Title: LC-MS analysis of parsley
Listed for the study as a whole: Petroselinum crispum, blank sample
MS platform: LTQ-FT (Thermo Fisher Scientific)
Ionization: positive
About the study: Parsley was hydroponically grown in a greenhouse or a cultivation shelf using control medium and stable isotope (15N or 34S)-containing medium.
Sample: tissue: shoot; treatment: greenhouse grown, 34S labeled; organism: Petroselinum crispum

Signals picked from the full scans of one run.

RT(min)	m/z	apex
72.92	404.206	5.3e5
72.92	387.180	3.8e5
72.95	790.380	2.6e5
72.95	811.309	1.4e5
73.29	504.316	6.3e5
73.29	469.279	2.6e5
73.32	253.086	1.1e6
73.32	325.237	1.3e5
73.32	487.290	1.3e5
73.59	505.164	1.4e6
73.65	253.085	7.9e6
73.91	253.086	1.5e6
73.91	768.459	1.3e5
74.18	724.432	3.2e5
74.43	259.180	1.9e5
74.46	680.406	5.6e5
74.77	636.380	9.1e5
74.97	476.277	1.9e5
75.08	592.353	1.2e6
75.44	548.327	1.3e6
75.58	287.091	4.0e6
75.58	317.102	2.2e5
75.74	573.176	2.6e5
75.77	287.091	8.9e6
75.83	287.087	1.4e5
75.89	504.302	1.1e6
75.92	660.396	1.8e5
75.95	746.281	1.5e5
76.27	460.275	1.2e6
76.46	220.169	9.2e5
76.59	220.169	1.3e6
76.59	221.173	1.5e5
76.65	439.331	6.4e5
76.69	518.324	2.8e5
76.78	416.249	3.1e5
77.59	1102.569	3.5e5
77.63	1102.819	4.4e5
77.63	1103.321	2.5e5
77.63	1102.321	1.2e5
77.76	599.410	1.6e5
78.16	194.094	1.4e5
78.19	194.093	1.2e5
78.22	209.117	7.7e5
78.22	250.144	3.7e5
78.31	209.117	6.9e5
78.37	478.292	1.1e6
78.50	209.117	2.7e5
78.83	359.221	9.1e5
78.83	341.211	4.0e5
78.83	376.248	2.2e5
79.46	672.417	3.1e5
79.50	655.391	2.0e5
79.67	478.292	1.2e6
80.48	234.185	5.6e5
80.58	520.339	1.0e6
81.09	583.414	6.1e5
81.09	532.348	4.2e5
81.09	497.311	1.7e5
81.09	353.269	1.2e5
82.08	520.339	3.4e6
82.36	782.568	4.9e6
83.06	450.285	4.7e5
83.09	433.258	1.1e6
83.26	373.237	3.5e6
83.26	355.226	2.0e6
83.26	390.264	8.1e5
83.26	395.220	2.0e5
83.26	745.469	2.0e5
83.26	767.451	2.0e5
83.33	371.222	3.5e5
83.44	826.525	2.0e5
83.57	454.292	1.7e6
83.96	450.285	1.3e5
84.69	343.226	7.0e5
84.74	714.443	2.7e5
86.33	248.201	2.7e5
86.57	301.107	7.0e5
87.11	496.339	2.6e6
87.42	271.096	2.2e6
89.28	277.144	1.3e5
89.86	522.356	1.3e5
90.88	352.248	2.3e5
91.17	726.443	3.2e5
92.00	888.533	2.3e5
92.52	684.433	1.4e5
95.14	645.401	3.2e5
95.25	698.447	2.2e6
95.25	663.411	4.3e5
95.28	501.358	1.7e5
95.28	719.378	1.2e5
95.89	710.448	3.3e5
95.93	353.211	1.2e5
95.97	371.221	9.9e5
96.01	393.204	1.6e5
97.98	738.432	2.4e5
98.35	694.405	4.6e5
98.71	650.378	5.1e5
99.04	606.352	7.4e5
99.35	599.411	2.4e5
99.39	562.326	1.5e6
99.49	700.465	1.7e5
99.72	518.299	1.6e6
100.10	474.273	1.2e6
100.17	794.506	4.3e5
100.23	430.247	7.5e5
100.30	756.555	4.5e5
100.30	760.578	4.0e5
100.33	758.543	1.4e5
100.43	758.569	4.5e6
100.43	757.560	1.8e5
100.67	726.479	9.0e5
100.70	794.507	2.6e5
100.73	615.405	4.1e5
100.79	928.554	3.6e5
100.93	738.482	1.3e5
100.99	884.525	1.2e6
101.12	618.429	4.2e5
101.21	840.498	3.0e6
101.21	861.431	1.7e5
101.43	796.472	5.5e6
101.43	817.404	3.4e5
101.43	779.449	1.2e5
101.53	618.429	3.9e5
101.53	794.507	3.2e5
101.61	780.528	4.3e5
101.64	752.421	2.2e5
101.64	745.491	1.4e5
101.67	752.446	9.7e6
101.67	773.378	6.4e5
101.67	735.422	1.9e5
101.67	757.404	1.9e5
101.73	1070.857	9.4e5
101.89	708.420	1.4e7
101.89	729.351	1.2e6
101.89	713.378	4.5e5
101.89	691.397	2.3e5
101.89	601.346	1.9e5
101.89	722.438	1.4e5
102.11	664.394	1.8e7
102.11	685.324	1.6e6
102.11	557.319	2.9e5
102.11	678.412	2.7e5
102.11	647.370	1.9e5
102.11	692.428	1.6e5
102.14	669.351	6.1e5
102.28	778.513	5.0e5
102.36	620.367	2.6e7
102.36	641.298	2.4e6
102.36	625.324	1.3e6
102.36	634.386	6.4e5
102.36	623.370	5.8e5
102.36	513.293	4.9e5
102.36	648.402	4.3e5
102.36	704.429	2.6e5
102.36	690.413	1.9e5
102.36	603.344	1.5e5
102.42	620.351	5.4e5
102.60	576.328	5.9e5
102.60	469.266	5.6e5
102.63	576.341	2.2e7
102.63	597.271	2.6e6
102.63	581.298	2.4e6
102.63	590.358	1.2e6
102.63	604.374	9.1e5
102.63	660.401	5.7e5
102.63	646.386	4.1e5
102.75	728.497	2.2e5
102.80	664.396	1.6e5
102.88	425.239	3.9e5
102.88	588.380	1.2e5
102.91	532.315	1.5e7
102.91	537.271	2.5e6
102.91	553.245	1.7e6
102.91	546.331	1.6e6
102.91	560.347	1.3e6
102.91	616.374	1.2e6
102.91	602.358	8.5e5
103.05	491.316	9.2e5
103.05	513.298	3.0e5
103.05	620.369	2.7e5
103.05	522.359	1.9e5
103.05	536.375	1.4e5
103.14	555.312	1.8e5
103.19	572.347	1.1e6
103.19	493.245	1.1e6
103.19	381.213	2.1e5
103.22	488.289	8.5e6
103.22	502.305	9.6e5
103.22	516.321	9.1e5
103.22	509.219	8.0e5
103.22	558.332	7.4e5
103.22	489.285	1.4e5
103.30	576.343	2.9e5
103.36	489.294	2.0e5
103.46	617.420	2.0e6
103.46	639.403	1.6e5
103.59	444.263	1.3e6
103.59	528.322	1.5e5
103.59	514.306	1.3e5
103.62	532.317	1.7e5
